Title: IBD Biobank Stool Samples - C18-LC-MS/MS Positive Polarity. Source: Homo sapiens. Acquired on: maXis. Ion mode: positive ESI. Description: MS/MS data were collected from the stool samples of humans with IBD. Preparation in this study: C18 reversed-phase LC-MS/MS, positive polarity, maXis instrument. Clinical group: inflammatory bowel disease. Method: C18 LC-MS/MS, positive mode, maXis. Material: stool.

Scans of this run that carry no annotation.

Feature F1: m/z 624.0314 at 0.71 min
624.0302: 2.1
622.0288: 100.0
558.0147: 4.1
540.0042: 12.0
477.9878: 4.8
475.9926: 2.6
455.9864: 2.7
415.9712: 2.5
393.9694: 2.7

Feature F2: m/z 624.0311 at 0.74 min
622.0286: 100.0
558.0139: 3.5
540.0045: 10.7
477.9870: 4.8
475.9909: 2.8
455.9866: 2.4
393.9684: 2.8

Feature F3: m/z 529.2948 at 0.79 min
529.2958: 26.0
527.3608: 12.8
512.2809: 14.3
499.9947: 15.5
377.2634: 13.3
342.1688: 15.2
332.1633: 14.7
331.1580: 17.2
314.1313: 30.5
313.1873: 19.8
313.1517: 24.8
313.1104: 17.6
299.1683: 13.5
298.1035: 15.2
297.1114: 26.4
294.9811: 14.3
288.0988: 12.2
284.0711: 15.0
279.1018: 12.9
256.0995: 34.1
255.0960: 42.9
245.1071: 17.2
231.0986: 25.0
221.0567: 17.1
218.1189: 18.3
217.1171: 100.0
216.0940: 18.1
213.0865: 12.8
210.1037: 12.6
200.1418: 27.2
199.1409: 30.2
187.1473: 12.1
184.1074: 13.3
173.1266: 13.6
171.1455: 37.4
158.0804: 12.8

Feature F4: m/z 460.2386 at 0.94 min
438.1596: 6.6
385.1493: 7.1
383.0690: 7.0
367.1661: 7.3
331.1318: 7.7
297.1466: 8.2
294.9987: 7.1
288.1571: 13.7
283.1772: 8.9
270.1449: 9.0
260.1583: 7.2
260.1251: 16.7
252.0580: 6.9
247.1280: 7.0
242.0760: 8.2
231.0976: 8.5
229.1647: 7.6
229.1249: 7.6
212.1398: 9.0
203.1044: 10.4
202.0204: 7.1
201.1241: 23.6
201.0845: 9.4
186.0827: 9.3
185.0916: 17.1
174.0950: 16.3
173.1280: 66.5
173.0917: 100.0
173.0580: 12.6
167.0847: 8.9
164.1200: 6.8
157.0973: 20.0
145.0564: 7.9
139.0844: 7.4
127.0500: 9.6
126.0521: 10.4

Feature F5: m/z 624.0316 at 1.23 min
622.0291: 100.0
558.0142: 3.8
540.0044: 10.8
477.9874: 4.9
475.9924: 2.8
455.9855: 2.5
393.9695: 2.8

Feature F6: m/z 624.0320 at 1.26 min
624.0322: 2.3
622.0294: 100.0
558.0154: 3.2
540.0047: 11.1
477.9884: 4.5
475.9930: 2.2
455.9864: 2.2
413.9750: 2.1
393.9684: 3.2

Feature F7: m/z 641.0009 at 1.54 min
638.2880: 16.1
603.0157: 24.9
602.0217: 100.0
593.1066: 15.6
582.0009: 36.5
561.9921: 17.7
556.1782: 15.8
552.0933: 23.9
539.0332: 14.5
530.4194: 14.2
497.9925: 14.7
479.2665: 14.2
478.9576: 15.0
463.0099: 20.1
452.0448: 20.6
439.1967: 13.9
405.0296: 15.6
396.1302: 16.1
391.9634: 15.0
373.9583: 15.0
366.1389: 12.9
353.0933: 18.5
351.9550: 15.3
347.9984: 15.8
337.0725: 13.1
328.2520: 13.9
300.1147: 15.6
279.9821: 15.0
259.1865: 14.7
223.0081: 19.0
175.1159: 15.6
156.1595: 16.1
139.1174: 16.1
138.0643: 15.8
131.0053: 17.4
129.1011: 13.4

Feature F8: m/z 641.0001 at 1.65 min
619.9464: 25.6
605.8821: 29.8
602.0197: 100.0
552.1726: 22.3
539.9981: 22.8
524.2526: 22.3
515.7808: 30.7
507.1094: 23.3
502.1842: 22.3
442.1384: 29.3
438.2058: 31.6
436.1568: 33.0
429.1900: 28.8
399.2776: 26.5
393.9755: 27.9
355.1281: 22.8
349.0411: 30.2
339.0973: 31.6
333.9813: 31.6
323.2115: 25.6
319.8434: 25.6
318.9162: 44.2
314.8647: 24.2
313.9976: 29.3
310.8671: 23.7
281.1840: 23.7
268.9963: 25.1
265.9503: 23.7
257.1584: 23.3
249.8886: 28.4
244.1000: 29.8
187.1066: 21.9
176.1064: 27.9
169.0950: 23.7
147.9950: 24.6
122.9142: 33.0

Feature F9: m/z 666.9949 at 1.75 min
624.0369: 7.2
623.0247: 24.0
622.1348: 6.3
622.0946: 7.0
622.0286: 100.0
621.9673: 5.3
601.8279: 5.8
559.9301: 4.7
542.9260: 4.4
540.0043: 14.7
511.5506: 5.2
504.1818: 4.3
500.4707: 5.7
482.0905: 4.7
457.1347: 6.2
415.9676: 6.4
413.9771: 6.5
401.2103: 4.4
392.1799: 4.7
392.0146: 5.2
383.1044: 4.7
369.0505: 4.5
363.0645: 4.8
351.9587: 4.8
346.1764: 7.3
341.1208: 5.3
283.1373: 6.3
252.7973: 5.1
233.0874: 4.4
227.1233: 5.8
212.0764: 6.3
191.0836: 5.5
164.0744: 4.5
138.0550: 5.4
129.1102: 5.1
126.0525: 5.2

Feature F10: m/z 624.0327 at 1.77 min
624.0341: 2.0
622.0289: 100.0
558.0143: 3.8
540.0048: 11.3
477.9883: 4.8
475.9911: 3.1
455.9856: 2.1
413.9750: 2.0
393.9697: 3.1

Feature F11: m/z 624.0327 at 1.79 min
622.0289: 100.0
558.0151: 4.1
540.0049: 11.6
477.9878: 4.4
475.9925: 2.5
455.9860: 2.5
413.9755: 2.0
393.9686: 3.1

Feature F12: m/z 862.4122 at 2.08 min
862.4175: 42.1
660.3138: 38.1
643.3172: 31.6
642.3000: 100.0
635.2971: 18.5
629.5353: 18.5
624.2993: 39.9
622.0338: 24.9
614.3074: 19.4
579.2613: 20.7
568.5756: 16.0
559.2631: 38.7
541.2591: 55.0
531.2734: 17.4
506.2424: 28.5
469.2386: 17.8
458.2175: 16.7
440.2121: 19.8
412.3029: 19.6
412.2199: 27.2
387.1877: 24.3
369.1767: 15.8
364.1600: 19.8
357.1750: 17.2
330.1945: 15.8
313.1475: 24.5
302.1802: 20.0
286.1346: 16.7
245.1837: 58.3
234.1265: 17.2
204.0847: 38.7
203.1008: 47.2
173.0964: 26.7
167.1003: 19.2
138.0535: 33.9
132.1042: 21.2

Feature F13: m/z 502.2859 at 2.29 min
302.1710: 11.8
282.1779: 11.2
270.1437: 3.6
268.1267: 3.2
251.1040: 4.2
247.1042: 5.3
229.1526: 4.9
223.1096: 7.7
217.1553: 3.8
215.1054: 3.9
204.1050: 6.3
203.1021: 100.0
201.1223: 21.6
200.1057: 6.3
198.1273: 3.9
197.1280: 4.9
188.0703: 4.0
187.1070: 13.7
185.0914: 6.9
184.1134: 4.2
183.1115: 32.2
182.0802: 4.2
181.0999: 3.4
174.0985: 3.1
173.1277: 18.6
171.1495: 3.6
169.1326: 4.1
169.0923: 3.5
160.1163: 3.5
157.0952: 11.8
136.0739: 8.9
129.1032: 3.2
129.0649: 6.7
128.1064: 3.6
116.0725: 3.7
115.0906: 3.1

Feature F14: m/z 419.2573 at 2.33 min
286.1412: 8.7
284.1652: 44.2
245.0964: 8.5
240.1365: 10.8
231.1746: 43.4
229.1569: 14.2
212.1440: 15.3
211.1187: 9.1
201.1270: 38.9
189.0905: 95.9
188.0750: 14.7
187.0938: 10.1
185.1699: 10.0
183.1162: 11.8
174.1345: 10.8
173.1305: 100.0
172.0766: 13.2
171.0797: 53.1
162.0975: 16.7
161.0954: 66.5
159.0940: 42.6
155.1200: 10.1
146.0639: 9.4
145.0642: 10.1
144.0816: 10.5
143.0840: 24.2
141.0674: 15.9
136.0761: 19.6
132.0815: 17.0
129.1053: 25.3
129.0677: 8.9
127.0509: 24.5
120.0830: 17.9
116.0729: 22.5
115.0548: 8.5
110.0730: 9.8

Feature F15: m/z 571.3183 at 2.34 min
390.2534: 7.0
343.1999: 6.9
330.1887: 11.0
329.1867: 9.7
324.1956: 7.2
316.1188: 7.5
302.1590: 6.4
279.1397: 5.5
244.1678: 5.7
243.1396: 18.8
231.1209: 10.6
230.1179: 100.0
229.1632: 11.6
226.1285: 7.7
218.1527: 5.6
216.1465: 7.6
215.1434: 49.5
213.0888: 16.8
212.1101: 10.6
205.1010: 5.7
197.1301: 12.5
189.0919: 5.8
187.1108: 7.7
185.1703: 9.4
173.1297: 6.6
173.0938: 8.7
157.1084: 5.5
157.0656: 6.4
156.0788: 6.5
147.1142: 5.6
136.0764: 13.0
133.0644: 5.8
130.0505: 6.5
129.1044: 12.4
129.0666: 6.6
110.0743: 8.5

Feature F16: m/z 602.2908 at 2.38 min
602.2914: 17.0
585.2799: 15.7
584.2789: 44.8
485.2168: 20.7
468.1931: 22.6
467.2047: 11.8
414.1823: 12.5
398.1596: 18.5
397.1562: 61.9
396.1726: 28.8
369.1627: 9.5
357.1617: 9.2
351.1526: 33.3
299.1596: 11.0
297.1437: 10.2
286.1290: 20.4
282.1334: 14.1
281.1484: 9.3
244.0840: 19.2
242.1397: 27.6
225.1142: 64.0
224.1301: 24.7
215.1493: 12.4
214.1467: 100.0
198.1234: 9.2
198.0796: 11.4
197.1209: 88.6
196.1366: 45.4
189.1156: 24.9
187.0629: 10.5
173.0486: 15.6
169.1267: 15.0
159.0698: 9.9
141.0616: 9.4
129.0611: 10.2
127.0454: 12.0

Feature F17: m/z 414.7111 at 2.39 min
357.2363: 22.8
341.1328: 6.1
284.1123: 4.3
260.1851: 10.0
244.1564: 8.7
244.0836: 7.9
238.1106: 4.1
229.1079: 7.5
227.0927: 19.5
226.1466: 7.4
215.1280: 5.3
211.1354: 8.0
203.1137: 6.1
202.1186: 7.5
201.1156: 100.0
187.0651: 5.9
184.1445: 4.1
184.0898: 11.4
183.1417: 42.2
183.1056: 12.0
181.0898: 6.2
171.1053: 4.0
166.0804: 4.5
158.0932: 5.5
156.0960: 20.7
147.1072: 22.5
141.0968: 13.0
138.0871: 5.1
136.0688: 15.1
130.0814: 8.9
129.0970: 23.5
120.0761: 7.5
115.0439: 7.0
113.1017: 4.0
110.0676: 7.0
102.0504: 8.5

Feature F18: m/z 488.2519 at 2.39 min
470.2422: 35.5
357.1607: 40.5
340.1546: 22.8
339.1526: 22.2
312.1462: 20.8
286.1288: 17.2
260.0936: 14.0
259.0858: 38.2
258.0992: 78.9
245.1775: 16.9
241.0730: 69.4
240.0881: 96.1
231.1616: 37.7
231.0889: 41.0
230.1064: 95.6
229.1077: 19.3
215.1343: 16.7
213.0782: 72.2
212.0943: 100.0
201.1160: 36.1
197.1230: 22.8
195.0687: 62.5
189.0783: 20.6
187.0990: 14.5
185.0846: 16.8
183.1038: 18.7
171.1058: 23.2
167.0756: 40.7
159.0702: 14.0
157.0922: 19.7
143.1131: 20.1
136.0694: 18.9
132.0967: 33.8
129.0962: 27.1
129.0605: 33.8
102.0507: 29.6

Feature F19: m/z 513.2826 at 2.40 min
411.1704: 4.1
330.1742: 2.1
329.1683: 11.2
312.1441: 7.4
311.1594: 2.8
299.1591: 11.0
296.1202: 3.9
295.1174: 18.3
294.0977: 2.1
270.1328: 2.7
253.1084: 8.1
229.1458: 2.3
225.1145: 6.5
216.1334: 9.6
215.1311: 100.0
212.0941: 3.3
203.0947: 2.7
186.0800: 2.3
185.1213: 17.1
184.1003: 2.6
169.1274: 3.8
167.0747: 4.3
157.1273: 13.5
129.0977: 2.0

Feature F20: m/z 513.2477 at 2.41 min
411.1429: 4.0
329.1457: 9.6
312.1209: 6.4
311.1375: 3.3
300.1340: 2.4
299.1389: 8.4
296.0998: 3.4
295.0966: 25.2
294.1137: 2.6
266.0839: 2.2
253.0910: 7.7
225.0984: 7.5
216.1183: 12.4
215.1158: 100.0
213.0993: 2.7
212.0800: 3.2
186.1097: 2.8
186.0671: 2.6
185.1083: 20.6
184.0874: 3.0
169.1163: 3.4
167.0634: 5.3
157.1161: 18.7
129.0890: 2.3
101.0602: 2.2

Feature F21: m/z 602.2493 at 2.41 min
602.2552: 21.2
585.2433: 11.3
584.2404: 39.7
485.1805: 22.8
468.1579: 29.6
467.1752: 14.1
414.1539: 12.1
398.1308: 14.4
397.1281: 91.1
396.1440: 36.7
351.1277: 37.2
299.1386: 16.2
297.1222: 12.9
286.1088: 23.2
282.1148: 21.1
281.1295: 13.6
244.0662: 27.1
242.1225: 32.8
225.0987: 69.0
224.1149: 20.7
215.1335: 14.8
214.1312: 95.8
203.0801: 10.4
201.1030: 11.2
198.0659: 20.5
197.1072: 100.0
196.1238: 61.5
189.1031: 22.8
187.0874: 12.6
187.0502: 17.1
173.0370: 23.1
169.1138: 13.2
141.0507: 15.1
129.0519: 15.1
127.0375: 10.7
118.0731: 13.4

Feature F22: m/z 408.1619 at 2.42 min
381.1472: 25.1
353.1546: 22.2
350.1229: 6.3
340.1384: 6.5
336.1270: 6.3
324.1071: 7.7
320.1362: 7.8
294.1243: 6.5
250.0902: 14.1
249.0723: 6.4
244.1001: 6.2
239.0872: 26.3
237.1085: 18.2
221.0789: 33.9
216.1100: 6.8
212.0904: 6.2
211.0936: 7.3
209.1158: 11.1
201.1031: 10.0
195.0676: 11.2
193.0867: 19.5
188.0902: 9.1
188.0486: 7.7
187.0876: 56.6
182.0631: 7.9
176.0624: 6.1
166.0792: 11.6
159.0730: 10.6
155.0749: 7.6
146.0433: 12.7
145.0425: 9.7
136.0602: 35.9
129.0886: 13.5
120.0679: 52.5
111.0628: 9.6
110.0594: 100.0

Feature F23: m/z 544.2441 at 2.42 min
527.2230: 7.4
509.2190: 8.9
398.1958: 12.1
377.1623: 9.8
329.1453: 25.6
301.1563: 8.3
284.1300: 11.9
279.1031: 9.9
270.1163: 7.7
263.1110: 6.7
252.1069: 12.3
245.0494: 10.3
231.0734: 8.1
217.0766: 18.2
216.0744: 100.0
215.1147: 10.2
203.0808: 16.0
201.1012: 6.1
200.1180: 20.1
199.1577: 16.3
199.0855: 17.3
199.0491: 14.8
197.1077: 6.8
188.0791: 12.2
187.1216: 6.2
187.0871: 6.0
183.0888: 6.1
181.0765: 18.8
181.0412: 13.7
171.0936: 18.7
159.0597: 7.1
155.0648: 9.9
143.1032: 8.3
130.0902: 7.5
129.0882: 38.6
105.0551: 23.8

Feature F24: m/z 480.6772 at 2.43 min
471.1545: 7.6
457.1925: 3.8
453.1429: 5.2
402.1419: 4.0
384.1335: 4.3
343.0766: 4.9
315.1267: 6.9
311.1302: 3.6
298.1120: 8.5
270.1222: 4.0
258.0872: 10.8
256.0562: 5.5
240.1012: 7.3
230.0968: 25.5
216.1128: 14.0
215.1095: 100.0
201.0938: 4.3
187.1185: 4.9
187.0595: 21.4
182.1036: 7.0
173.1048: 7.7
171.0877: 10.7
170.0365: 8.5
169.1097: 7.9
169.0513: 5.4
160.0734: 3.8
159.0690: 19.9
158.0639: 4.4
157.0773: 4.6
155.0955: 5.1
153.0816: 8.2
136.0571: 4.9
132.0625: 15.0
130.0468: 6.1
129.0842: 38.9
99.0421: 9.0

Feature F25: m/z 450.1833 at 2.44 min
413.1099: 14.7
412.1593: 19.0
412.1252: 30.4
395.1035: 20.6
367.1468: 16.2
355.1115: 51.4
315.1218: 53.8
301.1074: 38.4
297.1132: 27.2
284.0845: 81.7
266.0765: 22.4
258.1095: 28.2
258.0728: 22.2
256.0935: 18.9
244.0956: 24.0
240.1008: 50.0
240.0642: 20.4
231.1382: 31.1
227.0712: 53.5
226.0859: 18.2
213.0925: 14.8
200.1127: 14.4
199.0808: 30.5
195.0846: 46.2
183.0874: 34.2
181.1083: 12.9
156.0613: 13.6
155.0603: 100.0
141.0833: 19.1
136.0566: 39.9
132.0841: 70.0
129.0843: 53.7
127.0696: 50.2
120.0637: 15.6
102.0421: 15.0
101.0565: 31.4

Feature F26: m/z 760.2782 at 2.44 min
760.2788: 29.0
742.2689: 6.1
644.2170: 9.7
643.2156: 24.7
625.2073: 8.2
602.2298: 10.5
584.2207: 6.2
573.1884: 5.4
572.1869: 20.9
554.1796: 10.1
475.1926: 6.9
474.1898: 27.6
468.1433: 7.2
457.1770: 14.7
456.1814: 5.3
414.1413: 10.4
401.1653: 7.1
400.1634: 30.9
397.1166: 14.1
372.1722: 8.0
357.1264: 16.0
329.1362: 6.9
288.0980: 14.1
287.0958: 100.0
286.0998: 16.5
259.1039: 5.6
244.0586: 6.7
242.1162: 9.9
225.0926: 6.8
214.1247: 13.4
200.0754: 7.7
189.0967: 6.1
176.0788: 7.4
159.0545: 27.9
131.0633: 11.4
101.0572: 25.7

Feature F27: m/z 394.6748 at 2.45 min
393.1524: 29.2
357.1610: 22.1
345.1293: 16.6
339.1560: 24.4
329.1701: 15.9
327.1169: 21.0
309.1138: 14.6
299.1313: 23.2
282.1074: 17.9
254.1156: 22.1
244.1302: 20.1
244.0959: 29.7
237.0914: 40.7
226.0873: 40.4
209.0631: 31.3
200.1098: 26.5
199.0430: 14.8
197.1009: 13.2
195.0854: 46.1
193.0736: 14.2
192.0773: 14.6
189.0602: 17.8
186.0616: 24.6
183.0864: 60.4
182.1035: 43.0
171.0513: 18.2
168.0531: 26.9
166.0647: 29.0
158.0706: 14.4
157.0391: 14.6
138.0713: 23.9
136.0560: 53.3
129.0845: 100.0
129.0496: 14.0
120.0642: 46.0
110.0568: 18.5

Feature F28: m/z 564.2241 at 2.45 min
378.1501: 2.5
351.1268: 4.0
350.1222: 18.1
341.1114: 2.1
301.1180: 3.4
300.1126: 11.4
287.1027: 2.1
279.0942: 2.4
264.1014: 2.3
263.1030: 4.7
261.0851: 5.8
259.1062: 2.5
258.1050: 2.1
235.0846: 2.9
234.0935: 3.3
233.0972: 9.2
216.1096: 5.0
215.1088: 33.7
204.0794: 2.5
203.0748: 6.7
201.0965: 3.3
189.0882: 2.3
188.1213: 7.7
188.0846: 11.8
187.1181: 73.2
187.0815: 100.0
172.0469: 2.5
166.0640: 2.5
143.0972: 2.7
142.1050: 3.6
137.0605: 5.3
136.0569: 39.0
129.0849: 3.9
120.0647: 6.2
110.0556: 3.0
101.0568: 3.0

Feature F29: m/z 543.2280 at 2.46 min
522.2273: 3.8
511.1578: 2.9
510.1556: 8.8
482.1631: 5.8
440.1272: 3.9
439.1244: 21.4
421.1149: 2.2
393.1950: 4.7
337.1803: 3.8
336.1780: 17.2
324.1057: 8.4
322.1268: 3.3
318.1682: 3.6
306.0966: 5.2
302.0757: 3.6
294.1337: 2.1
280.1163: 14.1
279.1136: 100.0
265.1094: 3.3
237.1168: 5.6
233.1110: 2.7
195.0731: 14.9
182.0677: 2.8
171.1366: 3.6
167.0809: 2.2
166.0488: 2.5
138.0557: 2.1
111.0657: 2.5
110.0636: 32.1

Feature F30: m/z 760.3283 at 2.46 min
760.3260: 20.0
742.3165: 5.1
644.2550: 6.4
643.2565: 19.0
625.2487: 6.6
602.2688: 9.0
584.2593: 5.1
572.2237: 16.1
554.2127: 8.4
474.2205: 22.5
468.1753: 6.9
457.2065: 10.9
414.1662: 9.7
401.1912: 5.5
400.1894: 26.9
397.1432: 11.2
396.1572: 5.2
372.1961: 6.2
357.1494: 13.4
351.1400: 6.9
329.1573: 7.5
288.1158: 14.0
287.1139: 100.0
286.1175: 17.6
259.1212: 5.1
244.0746: 6.0
242.1315: 9.6
225.1069: 4.9
214.1385: 9.1
200.0877: 9.0
197.1139: 7.1
189.1096: 6.1
176.0900: 7.1
159.0650: 25.2
131.0718: 12.8
101.0636: 27.3

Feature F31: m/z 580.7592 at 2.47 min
474.1845: 7.7
473.6825: 6.9
455.1532: 5.9
374.1444: 4.5
354.1154: 6.1
327.1372: 5.8
327.1088: 5.2
326.1557: 6.9
317.1634: 4.8
316.1638: 7.9
269.0997: 5.1
245.1124: 14.4
241.0846: 4.6
240.1148: 5.1
240.0801: 10.6
230.1362: 11.8
229.1375: 40.7
218.1236: 14.6
217.1207: 100.0
216.0821: 9.9
215.1228: 9.0
212.0859: 5.2
198.0720: 12.6
188.0902: 5.0
187.1302: 21.0
187.0947: 6.3
185.0782: 9.5
172.1021: 40.5
159.1014: 8.2
157.0849: 5.9
143.1083: 5.0
136.0647: 16.8
129.0927: 17.9
129.0558: 7.8
120.0722: 4.4
104.0457: 9.1

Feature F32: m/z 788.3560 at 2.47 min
788.3531: 100.0
771.3363: 16.0
770.3420: 49.7
669.3050: 14.2
474.2032: 24.0
473.1971: 38.6
456.1781: 15.6
455.1897: 37.6
445.2073: 15.6
438.1684: 22.3
437.1792: 16.2
420.1567: 15.2
410.1699: 15.6
403.1883: 33.7
386.1714: 17.5
371.1627: 22.7
353.1528: 13.7
325.0914: 15.1
317.1670: 24.0
316.1627: 91.7
300.1450: 14.0
299.1488: 43.8
284.1365: 20.0
282.1227: 26.3
254.1312: 15.2
219.1155: 19.3
215.1226: 21.9
204.0708: 16.3
201.1081: 21.5
197.1143: 45.0
186.0739: 43.5
169.1208: 48.4
168.0642: 13.9
157.0467: 14.5
129.0922: 14.5
101.0628: 14.3

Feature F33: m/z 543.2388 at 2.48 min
538.1955: 3.5
522.2411: 4.8
511.1767: 2.6
510.1645: 14.5
482.1719: 6.0
440.1340: 5.3
439.1341: 29.6
421.1263: 3.1
393.2024: 5.1
373.1152: 3.7
337.1867: 6.7
336.1858: 24.2
324.1122: 9.9
322.1336: 3.7
318.1748: 4.2
306.1044: 6.8
302.0815: 4.7
294.1400: 3.1
280.1224: 16.9
279.1190: 100.0
265.1146: 3.9
237.1224: 7.3
223.0701: 3.1
220.0960: 4.4
215.1272: 3.0
209.1279: 3.4
195.0775: 17.2
187.0616: 3.1
182.0704: 5.1
171.1405: 5.5
167.0833: 3.9
166.0525: 3.5
136.0686: 5.5
120.0741: 2.5
111.0686: 3.4
110.0655: 46.8

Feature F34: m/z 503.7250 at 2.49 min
500.2557: 51.6
483.2315: 35.9
375.1464: 27.8
344.1618: 80.6
304.1585: 28.7
287.1355: 77.9
259.0907: 39.8
245.1027: 24.5
243.1217: 32.4
231.0969: 27.7
229.1042: 53.0
227.0908: 72.8
221.1159: 46.0
218.1116: 25.0
217.1070: 52.8
216.0878: 23.3
201.1119: 55.9
199.0967: 72.2
198.0760: 34.0
173.1197: 47.5
172.0623: 41.4
171.0679: 31.1
170.0844: 24.7
159.1045: 23.8
159.0833: 31.3
156.0692: 26.6
155.0720: 23.6
155.0371: 22.4
145.0531: 100.0
136.0692: 23.5
130.0580: 23.4
129.0954: 24.9
129.0583: 23.1
120.0745: 75.7
117.0591: 60.2
112.0810: 32.0

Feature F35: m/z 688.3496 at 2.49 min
669.3159: 5.8
486.2663: 15.5
473.2081: 8.8
469.2582: 18.8
468.2568: 46.9
458.2726: 6.6
455.1986: 9.8
450.2461: 13.0
440.2625: 6.9
429.1946: 6.4
428.1898: 42.7
420.1654: 5.7
388.2062: 6.1
387.2029: 43.5
370.1961: 25.9
369.1928: 100.0
359.1481: 6.0
351.1817: 8.3
341.2020: 6.2
302.1535: 13.7
299.1548: 12.8
286.1607: 23.2
282.1644: 12.3
282.1299: 12.0
270.1317: 6.5
268.1523: 9.4
252.1203: 5.8
241.1414: 11.1
230.1009: 5.6
215.1277: 42.4
203.0914: 42.2
201.1137: 14.2
187.0975: 62.6
183.1029: 24.0
173.1185: 6.3
159.1043: 25.5

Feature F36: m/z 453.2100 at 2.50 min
318.1273: 8.4
274.1010: 3.4
266.1420: 3.3
265.1404: 28.8
246.1111: 5.2
235.0956: 5.9
219.1360: 6.1
217.0848: 3.4
215.1258: 3.2
208.1047: 5.6
207.1016: 30.7
189.0783: 11.4
173.1181: 2.1
172.0658: 5.0
171.0677: 13.6
166.0786: 2.2
162.0849: 5.4
161.0835: 24.0
144.0727: 3.7
143.0746: 3.8
136.0689: 4.9
129.0939: 2.9
127.0431: 2.8
121.0773: 11.2
120.0748: 100.0
118.0796: 3.5
116.0640: 7.5
110.0653: 3.5
103.0488: 4.2
98.0542: 2.5

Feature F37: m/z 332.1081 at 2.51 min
332.1071: 56.5
315.1013: 9.1
314.0988: 69.6
294.0942: 2.5
289.1246: 8.6
288.1226: 68.1
286.1055: 4.3
268.1174: 9.7
246.0871: 11.9
245.0845: 100.0
232.0719: 2.8
232.0363: 4.2
231.0694: 15.8
231.0336: 38.1
230.0611: 2.1
227.0799: 2.9
219.0710: 2.7
218.0626: 2.9
217.0903: 2.1
217.0566: 4.3
205.0558: 18.7
204.0488: 21.0
203.0420: 17.1
191.0418: 7.7
189.0267: 4.9
176.0567: 2.3
173.1108: 4.6
136.0420: 2.3

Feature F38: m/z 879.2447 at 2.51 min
879.2425: 51.6
863.2234: 20.6
862.2234: 47.9
861.2321: 22.2
844.2132: 13.9
816.2148: 16.4
750.1560: 21.1
749.1593: 34.2
748.1627: 79.0
732.1401: 11.8
731.1393: 51.8
635.1448: 11.1
634.1447: 22.8
633.1476: 53.9
616.1244: 19.6
589.1306: 12.1
588.1299: 33.7
520.1178: 18.0
519.1154: 80.9
474.1025: 11.3
463.1048: 14.6
462.1004: 80.1
436.1076: 14.2
435.1102: 23.1
434.1089: 96.3
422.0367: 11.5
420.0565: 18.4
418.1530: 15.5
362.1221: 15.5
361.1184: 100.0
290.0862: 15.2
288.0714: 18.3
287.0693: 16.7
256.1038: 25.3
247.1031: 15.7
230.0546: 17.0

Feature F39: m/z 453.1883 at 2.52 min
451.1662: 4.5
380.1102: 2.9
318.1141: 9.9
266.1295: 3.0
265.1260: 26.8
246.0946: 5.5
244.1413: 3.9
240.1135: 4.3
235.0826: 7.7
227.0943: 3.1
219.1237: 2.9
215.1157: 3.3
208.0950: 4.2
207.0916: 31.0
203.0840: 7.6
201.1000: 2.8
189.0694: 11.2
173.1110: 8.4
171.0591: 12.9
162.0742: 8.0
161.0761: 17.6
159.0765: 4.5
156.0591: 3.3
147.0967: 2.8
143.0649: 8.0
136.0616: 6.0
132.0663: 4.9
129.0904: 4.6
127.0359: 3.5
121.0721: 8.8
120.0687: 100.0
118.0741: 4.4
116.0586: 10.4
110.0607: 7.8
104.0434: 3.4
103.0444: 3.0

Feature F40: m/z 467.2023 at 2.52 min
344.1597: 7.4
302.1396: 3.7
250.1002: 3.8
249.0984: 21.7
232.0923: 7.0
231.0897: 40.6
225.1031: 3.5
223.0892: 3.7
222.1083: 9.9
221.1057: 50.1
219.1124: 25.8
215.1176: 15.3
205.0771: 3.3
203.0972: 7.3
201.1030: 4.1
197.1078: 14.8
188.1284: 5.0
187.1247: 55.9
186.0713: 16.0
177.0923: 10.0
176.0890: 76.4
169.1174: 10.4
166.0670: 3.3
166.0433: 3.4
162.0200: 3.2
159.0755: 11.6
158.0830: 4.0
148.0617: 3.4
147.0628: 3.2
142.1090: 4.5
136.0614: 8.8
129.0896: 6.1
121.0715: 9.2
120.0687: 100.0
110.0632: 4.2
103.0441: 6.2
